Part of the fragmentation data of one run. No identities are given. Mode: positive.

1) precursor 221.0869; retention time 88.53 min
[119.050,0.06], [123.058,0.06], [161.063,0.33], [163.128,0.21], [165.142,0.08], [175.169,0.17], [179.143,0.09], [180.140,0.08], [193.230,0.12], [203.117,1.00]

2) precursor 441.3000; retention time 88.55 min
[237.203,0.25], [269.205,0.28], [283.240,0.32], [309.166,0.26], [311.187,0.36], [315.170,0.24], [367.232,0.24], [381.266,0.57], [423.374,1.00], [424.425,0.35]

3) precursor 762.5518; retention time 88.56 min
[100.112,1.00], [124.999,0.02], [184.072,0.78], [185.076,0.04], [495.263,0.08], [551.325,0.14], [607.389,0.11], [663.449,0.03]

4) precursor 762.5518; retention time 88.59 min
[183.980,0.15], [577.573,0.03], [607.391,0.09], [663.467,1.00], [664.442,0.02], [702.618,0.04], [726.827,0.02], [743.941,0.02], [744.634,0.09], [745.610,0.05]

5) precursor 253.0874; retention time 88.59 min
[100.112,0.06], [108.926,0.73], [116.968,0.08], [126.936,0.14], [132.962,0.25], [150.973,0.05], [168.983,1.00], [179.067,0.06], [195.099,0.05], [211.030,0.22]

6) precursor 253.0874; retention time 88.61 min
[151.079,0.04], [169.054,0.09], [179.131,0.05], [193.005,0.20], [195.108,0.17], [197.181,0.04], [207.084,0.07], [210.984,1.00], [217.152,0.12], [235.138,0.68]

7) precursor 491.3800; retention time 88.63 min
[392.355,0.12], [403.230,0.24], [417.382,0.12], [431.382,0.48], [433.229,0.15], [435.334,0.19], [455.297,0.14], [473.330,1.00], [474.334,0.21], [482.930,0.12]

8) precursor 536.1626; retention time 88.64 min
[149.044,0.57], [167.055,0.14], [221.083,0.11], [223.062,0.11], [281.050,0.79], [299.060,1.00], [341.016,0.11], [344.974,0.24], [359.027,0.18], [415.035,0.44]

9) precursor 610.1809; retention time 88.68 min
[149.044,0.14], [221.083,0.28], [239.093,0.13], [281.050,0.15], [283.262,0.11], [285.008,0.30], [299.060,0.19], [355.068,1.00], [400.983,0.11], [415.035,0.08]

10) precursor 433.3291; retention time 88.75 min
[85.092,0.32], [127.069,0.53], [141.041,0.68], [275.047,0.98], [289.048,1.00], [293.142,0.27], [307.185,0.21], [320.893,0.64], [322.901,0.52], [415.421,0.27]

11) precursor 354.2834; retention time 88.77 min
[103.051,1.00], [175.079,0.71], [336.387,0.08], [337.224,0.29]

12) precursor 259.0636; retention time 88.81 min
[137.117,0.08], [156.993,0.21], [184.112,0.08], [185.205,0.19], [199.094,0.51], [203.126,0.11], [216.962,1.00], [231.198,0.10], [241.264,0.67], [242.229,0.42]

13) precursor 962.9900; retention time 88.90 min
[578.128,0.21], [662.636,0.17], [858.960,0.22], [902.914,0.22], [903.871,0.26], [905.052,0.91], [927.188,0.26], [927.820,0.16], [944.735,0.67], [945.785,1.00]

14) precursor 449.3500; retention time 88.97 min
[95.085,0.78], [100.112,0.55], [109.101,0.71], [123.080,0.45], [123.116,0.51], [149.023,0.97], [150.026,0.87], [335.186,0.55], [361.301,0.65], [431.315,1.00]

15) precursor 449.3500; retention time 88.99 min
[85.093,0.23], [141.026,0.64], [142.045,0.58], [288.990,0.35], [290.108,1.00], [291.104,0.91], [308.218,0.24], [309.165,0.32], [389.284,0.31], [431.368,0.75]

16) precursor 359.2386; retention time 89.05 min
[123.036,0.13], [197.089,0.15], [211.091,0.23], [255.125,0.12], [271.116,0.24], [285.181,0.20], [299.071,0.21], [324.316,0.10], [341.242,1.00], [342.258,0.32]

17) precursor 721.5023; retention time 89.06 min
[123.041,0.12], [181.083,0.13], [184.072,1.00], [185.076,0.13], [197.073,0.09], [201.908,0.08], [210.192,0.06], [219.088,0.06], [378.670,0.07], [634.551,0.07]

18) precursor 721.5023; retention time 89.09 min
[533.315,0.16], [573.466,0.18], [575.508,0.18], [589.434,0.33], [623.422,0.22], [661.534,0.71], [663.675,0.24], [702.995,0.22], [703.623,1.00], [704.684,0.21]

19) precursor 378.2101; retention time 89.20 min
[99.111,0.16], [123.075,0.20], [293.163,0.16], [318.109,0.52], [319.091,0.37], [320.274,0.18], [343.162,0.17], [359.343,0.29], [360.329,1.00], [361.194,0.77]

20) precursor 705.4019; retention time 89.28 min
[123.041,0.05], [181.083,0.06], [184.072,0.34], [195.098,0.06], [197.077,0.05], [259.063,1.00], [453.218,0.06], [469.327,0.28], [512.891,0.04], [579.358,0.12]

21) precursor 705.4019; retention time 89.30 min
[259.038,0.62], [469.335,1.00], [559.415,0.04], [575.401,0.04], [579.459,0.10], [631.459,0.05], [645.537,0.11], [687.076,0.05], [687.691,0.12], [688.549,0.04]

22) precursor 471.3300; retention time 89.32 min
[270.335,0.33], [271.304,0.36], [281.263,0.26], [331.204,0.28], [383.250,0.39], [397.296,0.31], [411.284,0.44], [413.411,0.47], [453.265,1.00], [454.319,0.31]

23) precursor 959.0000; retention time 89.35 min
[769.501,0.21], [884.798,0.16], [895.906,0.19], [897.114,0.21], [898.008,0.18], [898.955,0.41], [899.981,0.25], [900.986,0.28], [940.861,1.00], [941.923,0.52]

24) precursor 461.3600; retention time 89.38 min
[100.112,0.08], [123.042,0.06], [137.056,0.08], [149.022,1.00], [195.097,0.05], [255.119,0.18], [269.134,0.06], [313.161,0.05], [329.156,0.06], [387.168,0.08]

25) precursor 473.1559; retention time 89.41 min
[103.075,0.12], [116.968,0.36], [123.041,0.09], [181.082,0.09], [195.035,1.00], [209.076,0.10], [237.081,0.13], [267.120,0.09], [296.940,0.19], [361.156,0.13]

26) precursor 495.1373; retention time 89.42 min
[217.016,0.02], [259.063,1.00], [327.076,0.02], [383.139,0.09], [439.201,0.18]

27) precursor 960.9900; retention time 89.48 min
[767.127,0.10], [772.832,0.09], [871.922,0.09], [886.441,0.10], [900.929,0.35], [903.079,0.17], [926.028,0.24], [942.814,0.38], [943.816,1.00], [960.993,0.99]

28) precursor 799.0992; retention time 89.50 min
[184.063,0.16], [738.713,0.21], [739.639,0.93], [740.649,0.43], [741.671,0.17], [755.554,0.22], [756.626,0.17], [780.804,0.77], [781.682,1.00], [782.771,0.18]

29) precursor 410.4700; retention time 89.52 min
[216.962,0.91], [311.130,0.16], [323.163,0.11], [329.215,0.10], [350.302,0.39], [351.160,0.17], [365.217,0.16], [369.242,0.14], [392.296,1.00], [393.359,0.55]

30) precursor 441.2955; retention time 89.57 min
[253.113,0.20], [259.156,0.18], [269.199,0.29], [283.214,0.31], [311.164,0.30], [315.229,0.34], [367.354,0.25], [381.333,0.45], [423.333,1.00], [424.317,0.35]

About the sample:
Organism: Mus musculus
MS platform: LTQ Orbitrap Velos
Material: lung
Method: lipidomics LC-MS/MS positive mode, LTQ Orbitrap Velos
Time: 4 days
Treatment: mock infection (PBS)
Study: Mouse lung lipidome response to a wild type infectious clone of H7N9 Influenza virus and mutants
